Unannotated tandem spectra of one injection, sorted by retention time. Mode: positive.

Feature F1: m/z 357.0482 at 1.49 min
{73.0474, 19.1};{91.0577, 100.0};{93.0370, 2.2};{285.0079, 10.1};{286.0096, 2.1};{324.9855, 4.0};{342.9964, 9.9};{343.9947, 2.0}

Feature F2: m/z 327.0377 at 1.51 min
{73.0473, 3.6};{91.0578, 36.0};{98.9844, 100.0};{116.9949, 5.8};{174.9919, 8.8};{268.9780, 13.2};{270.9927, 3.0};{285.0091, 5.3};{289.0035, 2.7};{303.0185, 2.4}

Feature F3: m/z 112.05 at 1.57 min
{56.9655, 3.2};{67.0550, 3.8};{71.9407, 2.3};{72.9377, 6.7};{77.9991, 4.7};{79.0184, 3.6};{87.0044, 100.0};{88.0046, 53.1};{89.0023, 28.2};{90.0012, 5.5};{96.0096, 18.4};{97.0098, 60.1};{98.0075, 27.2};{99.0062, 4.5};{106.0149, 6.4};{107.0127, 2.8}

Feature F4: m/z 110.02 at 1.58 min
{77.9993, 5.2};{79.0185, 3.2};{86.0069, 4.8};{87.0044, 100.0};{88.0046, 34.5};{96.0096, 19.5};{97.0098, 35.3};{106.0152, 2.5}

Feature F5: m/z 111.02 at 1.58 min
{72.9377, 2.4};{77.9992, 4.1};{79.0183, 2.2};{86.0067, 2.9};{87.0044, 100.0};{88.0046, 24.2};{89.0023, 9.6};{96.0097, 16.8};{97.0098, 28.0};{98.0076, 10.7}

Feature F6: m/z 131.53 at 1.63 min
{57.0343, 3.1};{71.0498, 2.2};{72.9377, 3.6};{73.0653, 3.2};{77.9992, 4.2};{78.9991, 3.1};{85.0651, 2.6};{87.0044, 50.2};{88.0046, 100.0};{89.0023, 46.6};{90.9480, 2.2};{96.0097, 6.0};{97.0098, 83.4};{98.0075, 38.5};{100.0145, 2.7};{101.0112, 2.3};{106.0148, 5.2};{107.0125, 2.0};{111.0202, 2.2};{113.9637, 11.4};{115.9641, 15.8};{116.9722, 5.0};{117.9595, 6.7};{118.9676, 2.2}

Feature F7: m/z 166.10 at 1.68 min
{69.0454, 2.5};{73.0654, 2.2};{84.9601, 100.0};{93.0702, 2.2};{95.0860, 2.7};{102.9705, 32.2};{107.0604, 2.1};{107.0858, 4.5};{109.0650, 3.5};{116.9662, 13.9};{117.9662, 2.5};{118.9434, 2.0};{118.9627, 4.6};{119.0855, 3.2};{120.9809, 25.2};{121.1016, 3.1};{121.9664, 3.6};{124.0869, 83.4};{125.0709, 6.8};{125.0824, 2.1};{125.0898, 3.8};{126.9718, 6.1};{138.9919, 6.0};{139.9820, 10.0};{140.9510, 6.0};{140.9820, 4.1};{141.9781, 13.6};{142.9667, 8.9};{142.9791, 4.9};{143.9965, 8.9};{144.9822, 7.6};{148.0863, 2.2};{166.0972, 26.1}

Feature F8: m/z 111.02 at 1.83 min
{56.9655, 5.5};{67.0548, 2.5};{77.9992, 7.4};{79.0183, 5.6};{86.0068, 5.0};{87.0044, 100.0};{88.0045, 17.9};{88.0234, 4.3};{89.0022, 7.1};{96.0095, 11.3};{97.0098, 17.3};{98.0074, 7.6}

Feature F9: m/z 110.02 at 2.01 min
{56.9655, 4.3};{77.9992, 6.3};{79.0183, 5.8};{86.0068, 6.0};{87.0044, 100.0};{88.0045, 9.6};{88.0236, 4.4};{96.0096, 13.0};{97.0098, 7.9}

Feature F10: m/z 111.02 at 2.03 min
{56.9655, 6.7};{67.0549, 2.1};{72.9376, 2.3};{77.9992, 5.2};{79.0183, 7.7};{86.0067, 2.9};{87.0044, 100.0};{88.0045, 12.9};{88.0236, 6.8};{89.0023, 6.3};{90.9480, 2.2};{96.0097, 15.7};{97.0098, 13.2};{98.0077, 4.4}

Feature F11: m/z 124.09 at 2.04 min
{56.9655, 38.9};{70.0131, 10.6};{79.0183, 100.0};{81.0147, 3.4};{84.9601, 3.5};{88.0235, 80.5};{90.0199, 3.6};{95.0496, 2.9};{97.0288, 3.9};{124.0868, 19.7}

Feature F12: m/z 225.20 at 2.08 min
{72.9377, 12.5};{89.0601, 6.8};{90.9480, 9.7};{101.9501, 56.5};{113.9638, 63.2};{114.9562, 7.1};{115.9640, 5.2};{116.9725, 7.6};{117.9798, 26.5};{119.9604, 42.5};{131.9741, 69.1};{132.9668, 10.6};{133.9744, 4.9};{137.9709, 74.2};{140.9954, 5.5};{141.9583, 41.6};{149.0232, 8.2};{155.9732, 17.2};{155.9815, 34.3};{156.9840, 8.5};{159.9688, 100.0};{160.9865, 79.2};{161.9692, 38.4};{174.9928, 5.9};{177.9561, 24.9};{177.9791, 6.0};{178.9972, 49.7};{179.9553, 10.1};{179.9792, 11.3};{182.9849, 7.9};{184.0027, 4.9};{184.9832, 5.9};{200.9718, 31.6};{201.9730, 5.4};{207.1851, 55.4};{208.1889, 9.8}

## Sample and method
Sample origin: Streptomyces griseoflavus
Acquired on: Q Exactive
Preparation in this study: LC-purified hormaomycin analysed on a Q Exactive mass spectrometer.
Material: hormaomycin (LC purified)
Method: Q Exactive
Run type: standard
Strain: W384
Title: hormaomycin (Streptomyces griseoflavus W384)
Repository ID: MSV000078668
